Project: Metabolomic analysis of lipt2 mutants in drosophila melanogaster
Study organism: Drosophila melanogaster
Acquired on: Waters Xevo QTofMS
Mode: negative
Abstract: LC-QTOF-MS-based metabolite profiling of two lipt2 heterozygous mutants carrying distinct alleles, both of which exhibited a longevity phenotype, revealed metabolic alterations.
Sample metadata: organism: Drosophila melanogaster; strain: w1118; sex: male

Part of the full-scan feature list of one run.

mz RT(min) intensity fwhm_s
82.947 15.59 5.3e0 7
223.020 15.60 1.4e1 13
655.507 15.60 7.1e0 9
113.983 15.60 7.1e0 6
75.010 15.60 5.1e0 6
329.253 15.60 4.1e0 5
135.045 15.60 3.0e0 7
60.016 15.62 6.1e0 7
111.022 15.62 5.1e0 3
683.506 15.63 1.5e1 6
913.522 15.63 6.1e0 3
126.935 15.64 7.1e0 7
143.018 15.64 6.1e0 6
101.028 15.65 3.0e0 5
125.047 15.66 5.1e0 6
73.026 15.66 2.0e0 6
712.512 15.69 9.7e0 5
871.555 15.69 9.1e0 5
276.987 15.69 6.1e0 7
197.004 15.70 1.2e1 4
102.958 15.70 7.5e0 8
339.224 15.70 6.0e0 4
143.028 15.71 7.5e0 6
84.991 15.71 6.1e0 4
105.020 15.72 7.4e0 9
179.053 15.73 5.1e0 4
109.040 15.73 3.0e0 4
116.041 15.74 3.0e0 5
103.042 15.76 4.1e0 5
111.030 15.76 4.1e0 6
625.479 15.76 2.0e0 3
83.020 15.77 2.0e0 6
197.003 15.78 1.2e1 4
896.574 15.78 1.2e1 6
125.040 15.78 5.1e0 6
838.508 15.78 4.1e0 4
173.125 15.78 2.0e0 5
194.991 15.79 1.2e1 8
128.006 15.80 1.4e1 6
182.989 15.80 1.2e1 5
728.527 15.80 1.0e1 8
253.216 15.80 8.3e0 9
790.560 15.80 8.1e0 4
670.541 15.81 1.2e1 6
262.984 15.81 1.1e1 6
220.997 15.81 6.1e0 6
123.008 15.81 3.0e0 6
307.226 15.83 9.1e0 6
341.105 15.83 8.1e0 5
739.561 15.84 4.1e0 4
353.210 15.84 2.0e0 7
667.475 15.85 1.3e1 4
786.575 15.85 1.0e1 4
700.494 15.85 8.0e0 9
126.933 15.85 6.8e0 13
132.943 15.86 1.5e1 9
479.359 15.86 1.2e1 7
98.940 15.86 1.0e1 6
608.522 15.86 8.3e0 3
84.990 15.86 6.1e0 10
102.954 15.87 1.3e1 9
129.976 15.87 1.2e1 6
121.026 15.87 6.1e0 6
135.047 15.88 8.7e0 7
356.962 15.88 3.0e0 4
307.012 15.90 1.2e1 5
778.586 15.90 6.8e0 4
84.945 15.90 3.0e0 8
128.374 15.90 2.0e0 5
113.988 15.91 1.4e1 5
661.502 15.92 1.3e1 6
168.987 15.92 1.1e1 7
828.577 15.94 6.1e0 6
101.020 15.94 5.3e0 8
111.025 15.94 5.1e0 8
293.188 15.95 2.0e0 8
280.241 15.97 1.2e1 19
61.989 15.97 5.1e0 10
109.043 15.97 4.1e0 4
114.051 15.97 4.1e0 8
173.117 15.97 3.0e0 6
209.006 15.98 1.5e1 9
91.006 15.98 1.3e1 20
84.988 15.98 7.1e0 8
144.053 15.98 3.0e0 7
97.008 15.99 4.6e0 4
194.984 16.00 1.4e1 8
898.587 16.01 9.1e0 7
309.019 16.01 8.1e0 8
105.022 16.02 1.0e1 11
832.610 16.02 1.0e1 6
82.949 16.04 5.1e0 9
327.256 16.04 2.0e0 6
227.200 16.05 9.1e0 5
157.122 16.05 8.1e0 6
480.367 16.05 5.1e0 5
86.984 16.05 2.0e0 6
479.346 16.06 1.2e1 4
699.478 16.06 9.1e0 8
739.528 16.06 8.8e0 3
68.994 16.06 7.1e0 13
877.652 16.06 3.0e0 4
128.540 16.06 2.0e0 7
276.992 16.07 1.1e1 10
329.282 16.07 8.8e0 7
391.277 16.07 6.1e0 15
87.010 16.07 4.1e0 7
132.114 16.07 3.0e0 8
362.965 16.07 3.0e0 6
844.607 16.08 1.5e1 4
182.987 16.08 7.8e0 5
134.045 16.08 5.1e0 3
871.565 16.08 2.0e0 6
110.978 16.09 7.1e0 6
83.012 16.09 4.0e0 5
262.979 16.11 1.5e1 19
126.937 16.11 6.1e0 4
307.233 16.12 1.1e1 10
168.990 16.12 1.1e1 7
356.987 16.13 5.1e0 6
104.953 16.13 3.3e0 10
337.238 16.14 8.1e0 8
398.958 16.14 6.1e0 5
75.011 16.14 5.1e0 16
94.982 16.14 3.6e0 6
594.276 16.14 2.0e0 5
234.984 16.15 1.4e1 7
370.962 16.16 1.0e1 5
460.335 16.16 1.0e1 7
309.014 16.16 7.1e0 3
145.091 16.16 4.2e0 6
466.941 16.18 7.1e0 5
177.093 16.18 5.1e0 4
115.036 16.19 1.2e1 4
227.202 16.19 1.0e1 6
230.865 16.20 1.2e1 6
711.508 16.20 7.8e0 6
479.349 16.21 9.1e0 6
182.990 16.22 6.7e0 8
162.985 16.22 6.1e0 5
84.943 16.22 4.1e0 6
695.508 16.23 1.3e1 3
212.979 16.23 7.1e0 6
387.116 16.23 7.1e0 8
198.868 16.23 4.1e0 4
277.210 16.25 1.0e1 6
82.948 16.25 6.1e0 11
61.987 16.25 5.1e0 7
740.522 16.25 5.1e0 6
337.229 16.25 4.1e0 4
179.058 16.25 4.1e0 4
132.944 16.26 1.2e1 4
656.890 16.26 4.1e0 11
143.024 16.27 9.0e0 7
744.884 16.27 3.0e0 4
234.981 16.28 1.5e1 7
113.984 16.28 1.3e1 6
123.015 16.28 4.9e0 4
97.008 16.28 4.1e0 6
309.195 16.29 2.0e0 5
714.505 16.30 3.0e0 8
384.936 16.32 1.1e1 4
200.854 16.32 9.1e0 4
143.108 16.32 8.1e0 7
115.922 16.32 5.1e0 5
84.991 16.33 1.1e1 3
114.991 16.33 9.4e0 8
126.937 16.33 8.2e0 3
438.932 16.33 6.1e0 10
152.977 16.33 3.0e0 3
121.029 16.34 7.1e0 11
419.235 16.34 5.1e0 6
148.060 16.34 3.0e0 8
329.272 16.35 1.1e1 6
129.053 16.35 6.1e0 10
251.142 16.35 2.0e0 6
591.274 16.36 1.1e1 11
288.981 16.36 1.0e1 8
104.950 16.36 6.3e0 4
716.896 16.36 3.0e0 8
101.058 16.36 3.0e0 5
173.118 16.36 2.3e0 4
592.284 16.39 1.1e1 11
212.979 16.40 6.3e0 7
85.025 16.40 5.1e0 7
185.113 16.40 2.0e0 6
155.039 16.40 2.0e0 8
132.947 16.41 1.1e1 10
61.019 16.41 3.0e0 6
302.968 16.42 1.1e1 8
75.007 16.42 7.1e0 8
179.058 16.46 7.1e0 6
117.054 16.46 4.1e0 7
860.850 16.46 3.0e0 6
271.219 16.46 3.0e0 5
200.865 16.49 1.1e1 8
339.223 16.49 9.9e0 7
269.248 16.49 7.0e0 8
282.252 16.50 1.2e1 6
84.987 16.50 6.3e0 6
